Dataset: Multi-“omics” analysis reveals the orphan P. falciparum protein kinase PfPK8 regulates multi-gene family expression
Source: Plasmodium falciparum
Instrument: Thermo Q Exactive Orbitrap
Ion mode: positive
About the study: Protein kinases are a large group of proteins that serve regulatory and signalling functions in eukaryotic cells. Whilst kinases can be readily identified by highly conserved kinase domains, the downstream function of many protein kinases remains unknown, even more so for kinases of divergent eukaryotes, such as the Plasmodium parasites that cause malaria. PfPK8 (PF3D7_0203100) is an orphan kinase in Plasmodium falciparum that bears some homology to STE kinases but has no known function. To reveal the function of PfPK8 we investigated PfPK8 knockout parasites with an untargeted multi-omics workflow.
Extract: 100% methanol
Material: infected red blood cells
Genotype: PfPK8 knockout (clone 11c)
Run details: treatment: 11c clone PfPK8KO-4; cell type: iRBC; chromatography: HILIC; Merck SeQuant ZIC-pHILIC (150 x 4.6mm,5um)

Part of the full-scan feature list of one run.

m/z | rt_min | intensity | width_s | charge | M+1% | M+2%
277.229 | 14.86 | 9.7e5 | 60 | - | - | -
611.102 | 14.86 | 8.9e5 | 13 | - | - | -
691.174 | 14.86 | 8.9e5 | 9 | - | - | -
483.150 | 14.86 | 8.0e5 | 12 | - | - | -
389.121 | 14.88 | 1.1e6 | 14 | - | - | -
342.069 | 14.88 | 2.2e5 | 14 | - | - | -
148.589 | 14.90 | 4.8e5 | 11 | - | - | -
413.789 | 14.91 | 3.1e5 | 8 | - | - | -
491.158 | 14.91 | 1.9e5 | 13 | - | - | -
530.091 | 14.93 | 4.4e5 | 16 | - | - | -
304.162 | 14.94 | 7.7e5 | 13 | - | - | -
296.172 | 14.94 | 6.9e5 | 11 | - | - | -
436.746 | 14.94 | 6.2e5 | 14 | - | - | -
331.756 | 14.94 | 6.1e5 | 8 | - | - | -
147.096 | 14.94 | 5.6e5 | 6 | - | - | -
147.028 | 14.94 | 4.2e5 | 10 | - | - | -
446.119 | 14.96 | 1.2e6 | 10 | - | - | -
413.288 | 14.96 | 5.7e5 | 72 | - | - | -
468.101 | 14.96 | 5.4e5 | 6 | - | - | -
353.193 | 14.96 | 2.8e5 | 8 | - | - | -
148.073 | 14.98 | 1.3e6 | 10 | - | - | -
330.143 | 14.98 | 8.2e5 | 8 | - | - | -
177.100 | 14.98 | 7.5e5 | 7 | - | - | -
247.166 | 14.98 | 3.5e5 | 184 | - | - | -
146.092 | 14.98 | 2.9e5 | 10 | - | - | -
192.138 | 14.98 | 2.8e5 | 7 | - | - | -
409.121 | 14.98 | 2.7e5 | 5 | - | - | -
184.105 | 14.99 | 6.3e5 | 8 | - | - | -
286.150 | 14.99 | 2.3e5 | 7 | - | - | -
147.055 | 15.01 | 6.0e5 | 11 | - | - | -
130.039 | 15.01 | 5.8e5 | 13 | - | - | -
276.119 | 15.01 | 4.3e5 | 11 | - | - | -
293.146 | 15.01 | 3.9e5 | 8 | - | - | -
437.247 | 15.01 | 2.6e5 | 12 | - | - | -
130.034 | 15.01 | 2.3e5 | 7 | - | - | -
101.071 | 15.02 | 8.3e5 | 11 | - | - | -
130.060 | 15.02 | 7.3e5 | 6 | - | - | -
614.138 | 15.02 | 5.5e5 | 9 | - | - | -
147.126 | 15.02 | 2.6e5 | 9 | - | - | -
452.360 | 15.02 | 1.4e5 | 4 | - | - | -
519.113 | 15.04 | 8.2e5 | 11 | - | - | -
348.257 | 15.04 | 4.1e5 | 25 | - | - | -
147.099 | 15.04 | 3.9e5 | 7 | - | - | -
349.264 | 15.04 | 3.4e5 | 7 | - | - | -
323.145 | 15.04 | 3.3e5 | 11 | - | - | -
111.044 | 15.04 | 2.5e5 | 18 | - | - | -
526.373 | 15.04 | 2.3e5 | 10 | - | - | -
629.324 | 15.04 | 2.0e5 | 4 | - | - | -
213.177 | 15.04 | 2.0e5 | 10 | - | - | -
518.129 | 15.06 | 3.6e5 | 9 | - | - | -
396.113 | 15.06 | 2.1e5 | 5 | - | - | -
358.029 | 15.06 | 2.1e5 | 4 | - | - | -
766.112 | 15.07 | 3.0e5 | 6 | - | - | -
213.048 | 15.09 | 2.9e5 | 12 | - | - | -
861.137 | 15.09 | 2.3e5 | 6 | - | - | -
343.306 | 15.09 | 2.3e5 | 13 | - | - | -
124.039 | 15.09 | 2.2e5 | 10 | - | - | -
395.106 | 15.09 | 2.0e5 | 6 | - | - | -
813.682 | 15.09 | 1.9e5 | 11 | - | - | -
377.167 | 15.10 | 8.3e5 | 10 | 1 | 12 | -
308.064 | 15.10 | 7.2e5 | 12 | - | - | -
444.174 | 15.10 | 5.0e5 | 9 | 1 | 15 | -
250.118 | 15.10 | 3.5e5 | 416 | - | - | -
299.221 | 15.10 | 3.0e5 | 4 | - | - | -
760.584 | 15.10 | 2.8e5 | 8 | - | - | -
334.259 | 15.10 | 2.2e5 | 3 | - | - | -
453.054 | 15.10 | 2.1e5 | 8 | - | - | -
302.019 | 15.10 | 2.0e5 | 5 | - | - | -
102.055 | 15.10 | 1.6e5 | 13 | - | - | -
323.120 | 15.12 | 4.0e5 | 9 | - | - | -
566.137 | 15.12 | 2.9e5 | 8 | - | - | -
279.003 | 15.12 | 2.1e5 | 5 | - | - | -
779.119 | 15.12 | 2.1e5 | 10 | - | - | -
296.029 | 15.14 | 1.2e6 | 13 | - | - | -
442.185 | 15.14 | 6.2e5 | 15 | - | - | -
421.156 | 15.14 | 6.1e5 | 7 | - | - | -
133.049 | 15.14 | 4.8e5 | 7 | - | - | -
661.163 | 15.14 | 4.1e5 | 10 | - | - | -
386.112 | 15.14 | 3.6e5 | 12 | - | - | -
412.796 | 15.14 | 3.4e5 | 60 | - | - | -
156.063 | 15.14 | 2.9e5 | 5 | - | - | -
767.110 | 15.14 | 2.8e5 | 10 | - | - | -
198.149 | 15.14 | 2.3e5 | 14 | - | - | -
134.058 | 15.14 | 2.1e5 | 8 | - | - | -
196.105 | 15.14 | 1.8e5 | 9 | - | - | -
386.167 | 15.14 | 1.7e5 | 10 | - | - | -
363.151 | 15.15 | 1.1e6 | 7 | 1 | 15 | -
378.071 | 15.15 | 1.0e6 | 12 | - | - | -
112.050 | 15.15 | 7.8e5 | 12 | - | - | -
579.145 | 15.15 | 5.5e5 | 10 | 1 | 26 | -
532.120 | 15.15 | 4.3e5 | 13 | - | - | -
461.188 | 15.15 | 3.7e5 | 9 | - | - | -
172.170 | 15.15 | 2.5e5 | 333 | - | - | -
261.156 | 15.15 | 2.1e5 | 12 | - | - | -
300.203 | 15.15 | 2.1e5 | 14 | - | - | -
173.056 | 15.15 | 1.8e5 | 9 | - | - | -
130.086 | 15.15 | 1.6e5 | 5 | - | - | -
684.094 | 15.15 | 1.4e5 | 7 | - | - | -
511.097 | 15.17 | 5.7e5 | 16 | - | - | -
87.055 | 15.17 | 3.5e5 | 12 | - | - | -
719.204 | 15.17 | 3.5e5 | 9 | - | - | -
837.161 | 15.17 | 2.6e5 | 9 | - | - | -
100.112 | 15.17 | 2.4e5 | 10 | - | - | -
265.114 | 15.18 | 1.0e6 | 7 | - | - | -
231.078 | 15.18 | 9.5e5 | 12 | - | - | -
481.108 | 15.18 | 9.0e5 | 10 | 1 | 20 | -
231.066 | 15.18 | 8.9e5 | 11 | - | - | -
116.034 | 15.18 | 6.0e5 | 12 | - | - | -
231.059 | 15.18 | 3.6e5 | 12 | - | - | -
411.056 | 15.18 | 3.1e5 | 9 | - | - | -
371.036 | 15.18 | 2.5e5 | 15 | - | - | -
264.040 | 15.18 | 2.4e5 | 11 | - | - | -
697.539 | 15.18 | 2.2e5 | 28 | - | - | -
509.093 | 15.18 | 2.1e5 | 9 | - | - | -
258.145 | 15.18 | 2.0e5 | 5 | - | - | -
235.172 | 15.18 | 1.7e5 | 7 | - | - | -
407.141 | 15.18 | 1.7e5 | 7 | - | - | -
416.168 | 15.18 | 1.5e5 | 12 | - | - | -
487.204 | 15.20 | 6.2e5 | 13 | - | - | -
815.698 | 15.20 | 2.8e5 | 11 | - | - | -
137.046 | 15.20 | 2.6e5 | 14 | - | - | -
315.095 | 15.20 | 2.6e5 | 12 | - | - | -
348.757 | 15.20 | 1.8e5 | 10 | - | - | -
505.177 | 15.20 | 1.6e5 | 7 | - | - | -
788.614 | 15.20 | 1.5e5 | 19 | - | - | -
287.096 | 15.20 | 1.5e5 | 8 | - | - | -
518.256 | 15.20 | 1.4e5 | 7 | - | - | -
419.315 | 15.20 | 1.4e5 | 15 | - | - | -
732.270 | 15.22 | 1.3e5 | 9 | - | - | -
205.082 | 15.23 | 6.3e5 | 14 | - | - | -
360.061 | 15.23 | 3.5e5 | 12 | - | - | -
289.159 | 15.23 | 3.2e5 | 19 | - | - | -
592.212 | 15.23 | 2.0e5 | 11 | - | - | -
246.181 | 15.23 | 1.8e5 | 14 | - | - | -
512.099 | 15.23 | 1.4e5 | 6 | - | - | -
213.099 | 15.25 | 7.7e5 | 33 | - | - | -
359.156 | 15.25 | 6.4e5 | 12 | - | - | -
427.231 | 15.25 | 4.5e5 | 14 | - | - | -
616.176 | 15.25 | 4.2e5 | 32 | 1 | 47 | -
231.170 | 15.25 | 4.1e5 | 25 | - | - | -
262.103 | 15.25 | 3.8e5 | 13 | - | - | -
253.080 | 15.25 | 3.2e5 | 13 | - | - | -
340.204 | 15.25 | 2.9e5 | 11 | - | - | -
278.098 | 15.25 | 2.7e5 | 12 | - | - | -
441.343 | 15.25 | 2.5e5 | 4 | - | - | -
668.264 | 15.25 | 2.4e5 | 8 | - | - | -
260.149 | 15.25 | 2.2e5 | 126 | - | - | -
351.251 | 15.25 | 2.2e5 | 11 | - | - | -
147.113 | 15.25 | 2.1e5 | 6 | - | - | -
340.805 | 15.25 | 2.1e5 | 13 | - | - | -
453.411 | 15.25 | 1.9e5 | 11 | - | - | -
526.873 | 15.25 | 1.6e5 | 8 | - | - | -
123.088 | 15.25 | 1.4e5 | 8 | - | - | -
318.203 | 15.25 | 1.4e5 | 10 | - | - | -
213.178 | 15.25 | 1.4e5 | 14 | - | - | -
227.139 | 15.25 | 1.3e5 | 18 | - | - | -
194.084 | 15.25 | 1.3e5 | 5 | - | - | -
488.205 | 15.25 | 1.3e5 | 6 | - | - | -
204.134 | 15.25 | 1.3e5 | 11 | - | - | -
475.325 | 15.25 | 1.3e5 | 6 | - | - | -
598.417 | 15.25 | 1.3e5 | 6 | - | - | -
347.249 | 15.25 | 1.2e5 | 13 | - | - | -
86.060 | 15.26 | 8.7e5 | 4 | - | - | -
156.090 | 15.26 | 2.6e5 | 8 | - | - | -
246.145 | 15.26 | 1.9e5 | 8 | - | - | -
88.076 | 15.26 | 1.1e5 | 7 | - | - | -
155.043 | 15.28 | 1.0e6 | 15 | - | - | -
104.077 | 15.28 | 5.2e5 | 14 | - | - | -
171.017 | 15.28 | 3.0e5 | 13 | - | - | -
316.161 | 15.28 | 3.0e5 | 21 | - | - | -
277.731 | 15.28 | 2.1e5 | 5 | - | - | -
157.074 | 15.28 | 2.1e5 | 33 | - | - | -
186.136 | 15.28 | 1.7e5 | 14 | - | - | -
302.565 | 15.28 | 1.7e5 | 12 | 3 | 56 | -
284.172 | 15.28 | 1.6e5 | 23 | - | - | -
356.755 | 15.28 | 1.2e5 | 16 | - | - | -
130.159 | 15.28 | 1.1e5 | 11 | - | - | -
470.336 | 15.28 | 1.1e5 | 10 | - | - | -
304.176 | 15.28 | 1.1e5 | 15 | - | - | -
349.767 | 15.28 | 1.1e5 | 10 | - | - | -
507.181 | 15.30 | 5.4e5 | 14 | 1 | 28 | -
485.332 | 15.30 | 2.0e5 | 85 | - | - | -
523.154 | 15.30 | 1.9e5 | 12 | - | - | -
222.029 | 15.30 | 1.3e5 | 9 | - | - | -
104.078 | 15.31 | 5.1e5 | 11 | - | - | -
405.198 | 15.31 | 1.8e5 | 8 | - | - | -
104.059 | 15.31 | 1.7e5 | 9 | - | - | -
340.191 | 15.31 | 1.5e5 | 12 | - | - | -
290.160 | 15.31 | 1.2e5 | 16 | - | - | -
665.101 | 15.31 | 1.2e5 | 5 | - | - | -
728.357 | 15.31 | 1.1e5 | 5 | - | - | -
104.064 | 15.33 | 3.8e5 | 13 | - | - | -
231.026 | 15.33 | 2.5e5 | 10 | - | - | -
146.165 | 15.33 | 2.2e5 | 16 | - | - | -
474.184 | 15.33 | 1.6e5 | 10 | - | - | -
462.348 | 15.33 | 1.2e5 | 13 | - | - | -
123.040 | 15.34 | 1.4e5 | 14 | - | - | -
348.071 | 15.34 | 1.3e5 | 6 | - | - | -
138.055 | 15.34 | 1.1e5 | 10 | - | - | -
158.154 | 15.36 | 1.7e5 | 15 | - | - | -
